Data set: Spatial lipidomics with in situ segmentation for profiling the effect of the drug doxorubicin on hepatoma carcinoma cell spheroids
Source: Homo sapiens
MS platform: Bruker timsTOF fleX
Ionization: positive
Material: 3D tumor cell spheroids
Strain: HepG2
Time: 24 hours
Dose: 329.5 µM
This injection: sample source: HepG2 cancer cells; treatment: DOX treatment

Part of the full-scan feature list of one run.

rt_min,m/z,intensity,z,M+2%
1.44,433.233,9.9e3,1,-
1.44,357.972,7.8e3,1,-
1.44,274.270,6.0e3,1,-
1.44,363.975,5.1e3,1,-
1.44,375.983,4.6e3,-,-
1.45,570.918,9.7e3,1,-
1.45,357.972,9.2e3,1,67
1.45,375.983,5.6e3,1,11
1.45,587.920,5.6e3,-,-
1.45,247.084,4.7e3,1,-
1.45,497.981,4.5e3,1,-
1.45,381.813,2.2e4,-,-
1.45,495.707,1.6e4,-,-
1.45,360.700,9.2e3,-,-
1.45,433.233,9.1e3,1,-
1.45,246.806,6.9e3,-,-
1.45,274.270,6.4e3,-,-
1.45,494.715,5.2e3,-,-
1.45,610.610,4.9e3,-,-
1.46,570.918,1.2e4,-,-
1.46,357.972,1.2e4,-,-
1.46,359.972,7.5e3,1,-
1.46,587.920,7.2e3,1,-
1.46,375.983,6.6e3,-,-
1.46,497.981,6.3e3,1,12
1.46,247.084,4.9e3,-,-
1.46,723.933,4.6e3,1,13
1.47,495.707,2.5e4,-,-
1.47,360.700,1.8e4,-,-
1.47,246.806,1.2e4,-,-
1.47,433.233,1.1e4,1,-
1.47,364.810,1.0e4,1,-
1.47,610.609,1.0e4,-,-
1.47,494.715,8.9e3,-,-
1.47,250.915,6.1e3,1,-
1.47,245.798,5.8e3,-,-
1.47,386.811,5.4e3,-,-
1.47,452.726,5.2e3,-,-
1.47,380.820,5.0e3,-,-
1.47,337.823,5.0e3,1,-
1.47,274.039,5.8e3,-,-
1.48,344.964,2.6e4,1,4
1.48,357.972,7.5e3,1,73
1.48,570.918,5.5e3,1,-
1.49,344.964,1.4e4,1,-
1.49,433.232,4.9e3,1,-
1.50,274.270,8.8e3,1,-
1.50,250.916,4.5e3,-,-
1.51,570.918,1.5e4,1,-
1.51,357.972,1.3e4,1,73
1.51,587.921,9.9e3,1,-
1.51,433.233,9.5e3,1,10
1.51,375.983,8.0e3,1,10
1.51,247.084,7.9e3,1,-
1.51,497.981,7.7e3,1,13
1.51,203.059,5.4e3,1,-
1.51,379.977,5.1e3,-,-
1.51,569.910,4.6e3,-,-
1.51,719.939,4.4e3,-,-
1.52,250.915,5.8e3,-,-
1.52,383.948,4.8e3,-,-
1.53,274.270,4.8e3,-,-
1.53,777.852,4.7e3,1,23
1.53,570.917,1.8e4,1,8
1.53,357.972,1.4e4,1,61
1.53,587.920,1.0e4,1,8
1.53,375.983,8.0e3,1,-
1.53,497.981,7.2e3,1,13
1.53,719.939,5.8e3,1,26
1.53,723.934,5.8e3,1,12
1.53,247.084,5.6e3,-,-
1.53,379.977,4.8e3,-,-
1.53,250.915,4.6e3,-,-
1.54,570.918,1.1e4,1,12
1.54,357.972,1.0e4,1,78
1.54,587.920,7.4e3,1,9
1.54,375.983,6.1e3,1,12
1.54,250.915,4.4e3,-,-
1.54,723.934,4.3e3,1,15
1.54,497.981,6.3e3,1,12
1.54,245.040,4.6e3,-,-
1.55,433.232,9.4e3,1,-
1.55,512.497,4.4e3,1,-
1.55,495.707,2.6e4,-,-
1.55,610.609,1.1e4,-,-
1.55,364.810,1.1e4,1,-
1.55,494.715,9.3e3,-,-
1.55,246.806,8.1e3,-,-
1.55,360.701,7.4e3,-,-
1.55,452.726,5.8e3,-,-
1.55,386.811,5.4e3,-,-
1.55,380.820,4.6e3,-,-
1.55,250.915,5.1e3,1,-
1.55,274.270,4.4e3,-,-
1.56,570.918,1.0e4,-,-
1.56,587.920,5.5e3,-,-
1.56,359.972,4.9e3,-,-
1.56,497.981,4.4e3,-,-
1.57,495.707,2.2e4,-,-
1.57,364.810,1.1e4,-,-
1.57,610.609,8.3e3,-,-
1.57,494.715,7.9e3,-,-
1.57,250.915,6.9e3,-,-
1.57,386.811,4.8e3,-,-
1.57,344.964,2.3e4,-,-
1.57,357.972,6.5e3,-,-
1.57,433.233,6.9e3,-,-
1.57,274.270,4.3e3,-,-
1.57,570.918,8.4e3,-,-
1.57,587.920,5.3e3,-,-
1.58,365.013,4.6e3,1,-
1.58,433.233,1.3e4,1,9
1.58,274.270,5.6e3,1,-
1.59,273.035,2.3e4,1,-
1.59,344.964,2.5e4,1,-
1.59,362.973,2.5e4,1,6
1.59,570.918,8.4e3,1,10
1.59,357.972,7.6e3,1,58
1.59,587.920,5.3e3,1,-
1.59,375.983,4.7e3,-,-
1.60,273.035,1.8e4,1,-
1.60,344.964,1.7e4,-,-
1.60,362.973,1.7e4,1,-
1.60,274.270,4.6e3,1,-
1.60,365.013,6.4e3,1,-
1.61,273.035,2.3e4,1,-
1.61,344.965,1.8e4,-,-
1.61,250.916,4.9e3,-,-
1.61,433.233,4.6e3,-,-
1.62,570.918,7.8e3,-,-
1.63,274.270,5.3e3,1,-
1.64,570.918,1.6e4,1,9
1.64,357.973,1.4e4,1,54
1.64,587.920,9.1e3,1,9
1.64,375.983,7.2e3,1,9
1.64,497.981,6.1e3,1,13
1.64,719.939,5.1e3,1,28
1.64,247.085,4.9e3,1,-
1.64,723.934,4.4e3,1,18
1.64,383.949,4.5e3,-,-
1.65,433.233,9.1e3,1,-
1.65,274.270,5.9e3,-,-
1.65,381.813,2.6e4,-,-
1.65,250.915,6.2e3,-,-
1.65,365.013,9.3e3,-,-
1.65,587.920,9.3e3,-,-
1.65,359.972,6.5e3,-,-
1.65,347.003,5.9e3,-,-
1.65,570.918,1.3e4,1,-
1.65,357.973,9.8e3,-,-
1.66,357.972,8.2e3,1,-
1.66,375.983,4.9e3,-,-
1.66,497.981,4.8e3,-,-
1.66,274.270,4.7e3,-,-
1.67,570.918,1.1e4,-,-
1.67,433.233,7.5e3,-,-
1.67,587.920,7.3e3,-,-
1.67,359.972,7.3e3,-,-
1.67,433.232,1.1e4,1,-
1.68,375.983,4.9e3,-,-
1.68,587.920,7.8e3,1,8
1.68,723.934,4.7e3,1,12
1.68,570.918,1.2e4,1,-
1.69,357.973,8.6e3,1,72
1.69,433.233,7.0e3,-,-
1.70,274.270,5.0e3,-,-
1.70,570.918,1.1e4,1,11
1.70,433.233,7.4e3,1,-
1.70,587.920,6.1e3,-,-
1.70,383.949,5.3e3,-,-
1.70,723.934,4.7e3,-,-
1.71,570.918,1.2e4,1,11
1.71,357.972,9.3e3,-,-
1.71,359.972,8.4e3,1,-
1.71,587.920,7.4e3,1,-
1.71,497.981,6.8e3,1,-
1.71,375.983,5.8e3,1,-
1.71,433.233,5.3e3,-,-
1.72,381.813,1.9e4,-,-
1.72,250.915,5.5e3,-,-
1.73,365.013,1.3e4,1,-
1.73,347.002,8.1e3,1,-
1.73,364.005,4.5e3,-,-
1.73,250.916,6.0e3,-,-
1.73,357.972,1.2e4,1,53
1.73,570.918,9.5e3,1,10
1.73,587.921,6.9e3,1,8
1.73,375.983,6.2e3,1,9
1.73,247.085,5.6e3,1,-
1.73,497.982,5.6e3,1,-
1.73,433.233,5.0e3,1,12
1.73,274.270,4.5e3,1,-
1.74,344.965,1.1e4,-,-
1.75,250.915,4.7e3,-,-
1.75,357.973,1.1e4,1,45
1.75,570.918,8.6e3,1,10
1.75,375.983,5.8e3,1,-
1.75,587.921,5.0e3,1,8
1.77,247.084,4.4e3,1,-
1.77,570.918,1.3e4,1,10
1.77,357.973,8.4e3,1,-
1.77,587.921,7.6e3,1,11
1.77,345.968,7.4e3,-,-
1.77,250.915,5.4e3,-,-
1.78,587.921,9.1e3,1,8
1.78,570.918,1.5e4,1,9
1.78,357.972,1.0e4,1,54
1.78,375.983,5.7e3,1,-
1.78,497.981,5.0e3,1,13
1.78,247.085,4.7e3,1,-
1.79,496.715,2.5e4,1,1
1.79,495.708,8.7e3,-,-
1.79,364.810,5.2e3,1,-
1.79,381.813,1.5e4,-,-
1.79,250.915,5.2e3,1,-
1.79,274.039,4.4e3,-,-
1.80,570.918,1.5e4,1,9
1.80,357.972,1.3e4,1,55
1.80,587.921,8.8e3,1,8
1.80,375.983,7.4e3,1,-
1.80,497.982,5.8e3,1,14
1.80,247.085,5.1e3,1,-
1.80,723.934,5.0e3,1,12
1.80,719.939,4.9e3,1,26
1.80,381.813,2.5e4,-,-
1.80,495.708,1.7e4,-,-
1.80,364.810,7.9e3,1,-
1.80,610.610,6.6e3,-,-
1.80,494.715,5.8e3,-,-
1.80,250.915,5.6e3,-,-
1.81,570.918,1.1e4,1,9
1.81,375.983,6.0e3,-,-
1.81,723.934,4.4e3,1,-
1.81,357.973,1.0e4,-,-
1.81,587.921,8.0e3,1,-
1.82,274.270,5.2e3,1,-
1.82,245.040,5.0e3,-,-
1.82,250.916,4.7e3,-,-
1.82,381.813,1.5e4,-,-
1.83,357.973,1.3e4,1,-
1.83,570.918,9.1e3,1,-
1.83,375.983,6.8e3,1,11
1.83,433.233,8.0e3,1,11
1.84,344.965,1.6e4,-,-
1.84,357.973,6.6e3,1,50
1.84,375.983,4.4e3,1,-
1.85,344.965,1.3e4,-,-
1.87,433.233,6.6e3,-,-
1.88,381.813,2.1e4,-,-
1.88,250.915,7.3e3,-,-
1.88,570.918,1.7e4,1,10
1.88,587.920,1.0e4,1,7
1.88,777.852,5.7e3,1,20
1.88,383.949,4.9e3,-,-
1.88,569.910,4.8e3,-,-
1.88,723.935,4.7e3,1,13
1.89,433.233,1.4e4,1,8
1.89,274.270,9.4e3,1,-
1.89,318.296,4.8e3,1,-
1.89,357.972,8.4e3,1,62
1.89,375.983,5.2e3,-,-
1.89,497.982,4.5e3,1,-
1.89,570.918,1.1e4,1,12
1.89,587.921,6.4e3,-,-
1.90,250.915,5.9e3,-,-
1.91,570.918,1.2e4,1,10
1.91,357.973,8.4e3,-,-
1.91,587.920,7.3e3,1,-
1.91,365.013,7.0e3,1,-
1.91,359.972,5.6e3,-,-
1.91,347.002,4.6e3,-,-
1.92,250.916,6.4e3,-,-
1.92,247.085,4.6e3,1,-
1.92,273.035,2.2e4,1,-
1.92,570.918,1.2e4,-,-
1.92,357.972,7.4e3,-,-
1.92,587.920,6.8e3,-,-
1.92,359.972,6.0e3,-,-
1.92,497.981,5.1e3,-,-
1.92,375.983,4.3e3,-,-
1.94,273.035,2.5e4,1,-
1.94,250.915,7.5e3,-,-
1.94,362.973,2.6e4,1,7
1.94,570.918,1.1e4,1,10
1.94,357.973,7.0e3,1,73
1.94,587.920,6.4e3,1,-
1.94,274.270,4.9e3,1,-
1.94,433.233,4.4e3,-,-
1.94,723.934,4.4e3,-,-
1.95,357.972,6.9e3,1,74
1.95,250.915,5.2e3,-,-
1.95,570.918,9.3e3,1,-
1.95,587.920,5.9e3,1,-
1.96,433.233,4.5e3,1,-
1.97,496.715,2.6e4,1,-
1.97,495.707,1.1e4,-,-
1.97,360.700,5.0e3,-,-
1.97,382.820,2.5e4,-,-
1.97,381.813,1.6e4,-,-
1.97,250.915,5.3e3,-,-
1.98,570.918,9.7e3,-,-
1.98,587.920,5.7e3,-,-
1.98,365.013,9.0e3,-,-
1.98,347.003,5.7e3,-,-
1.99,381.813,1.5e4,-,-
1.99,495.708,1.1e4,-,-
1.99,360.701,9.2e3,-,-
1.99,246.806,7.4e3,-,-
1.99,364.810,5.3e3,1,-
2.00,365.013,6.7e3,-,-
2.00,570.918,1.1e4,1,9
2.00,587.920,6.6e3,-,-
2.00,250.915,6.3e3,-,-
2.00,723.934,4.5e3,-,-
2.00,497.982,4.7e3,1,14
2.00,357.973,9.5e3,1,66
2.00,274.270,8.9e3,1,-
2.00,375.983,5.3e3,-,-
2.00,247.084,4.4e3,-,-
2.01,433.233,1.5e4,1,12
2.01,357.973,8.4e3,-,-
2.01,274.270,7.5e3,-,-
2.01,375.983,5.8e3,1,-
2.02,570.918,1.3e4,1,11
2.02,587.921,8.8e3,1,7
2.02,433.233,8.3e3,-,-
2.02,359.972,8.2e3,-,-
2.02,497.981,5.8e3,-,-
2.02,274.270,5.5e3,-,-
2.02,512.497,5.3e3,1,-
2.02,379.977,4.4e3,-,-
2.02,250.915,4.6e3,-,-
2.03,433.233,1.1e4,1,-
2.03,274.270,7.0e3,-,-
2.03,375.983,5.0e3,-,-
2.03,570.918,1.3e4,1,-
2.03,357.973,8.1e3,-,-
2.03,587.921,7.0e3,1,8
2.03,359.972,5.1e3,-,-
2.03,723.934,5.0e3,1,11
2.04,433.233,9.3e3,1,-
2.04,274.270,6.1e3,-,-
2.05,495.708,2.4e4,-,-
2.05,360.701,1.7e4,-,-
2.05,246.806,1.3e4,-,-
2.05,364.810,1.3e4,1,-
2.05,610.609,1.0e4,-,-
2.05,494.715,8.6e3,-,-
2.05,250.915,6.2e3,1,-
2.05,452.726,5.3e3,-,-
2.05,337.824,4.7e3,1,-
2.05,380.820,4.6e3,-,-
2.05,386.811,4.6e3,-,-
2.05,245.798,4.4e3,-,-
2.05,570.918,1.9e4,1,-
2.05,357.973,1.4e4,1,52
2.05,587.921,1.2e4,-,-
2.05,375.983,8.0e3,1,8
2.05,723.934,5.8e3,-,-
2.05,569.911,5.6e3,-,-
2.05,497.982,5.1e3,1,12
2.05,247.084,5.0e3,1,-
2.05,719.939,4.7e3,1,29
2.06,250.915,6.0e3,-,-
2.06,245.041,4.3e3,-,-
2.06,723.934,6.1e3,1,15
2.06,570.918,1.7e4,1,11
2.06,357.973,1.4e4,-,-
2.06,587.921,9.4e3,1,11
2.06,359.972,8.8e3,1,-
2.06,375.983,8.3e3,1,8
2.06,497.982,6.5e3,1,12
2.06,569.911,6.0e3,-,-
2.06,247.084,5.9e3,1,-
2.06,719.939,4.7e3,1,33
2.06,383.949,4.7e3,-,-
2.06,722.928,4.6e3,-,-
2.07,274.270,6.3e3,1,-
2.07,433.233,1.1e4,-,-
2.07,274.270,6.7e3,-,-
2.07,250.915,5.7e3,-,-
2.08,433.233,9.0e3,1,-
2.08,357.973,6.7e3,-,-
2.10,250.916,6.5e3,-,-
2.10,344.964,2.6e4,1,4
2.10,357.972,6.7e3,-,-
2.10,570.918,5.5e3,1,11
2.10,274.270,4.8e3,-,-
2.11,250.916,5.7e3,-,-
2.11,386.811,5.0e3,-,-
2.11,345.968,6.9e3,1,-
2.11,274.039,6.3e3,1,-
2.11,375.983,4.6e3,1,-
2.12,357.973,7.5e3,-,-
2.12,433.233,8.1e3,1,-
2.13,381.813,2.1e4,-,-
2.13,495.708,1.4e4,-,-
2.13,246.806,5.1e3,-,-
2.13,364.810,4.8e3,-,-
2.13,570.918,1.2e4,1,8
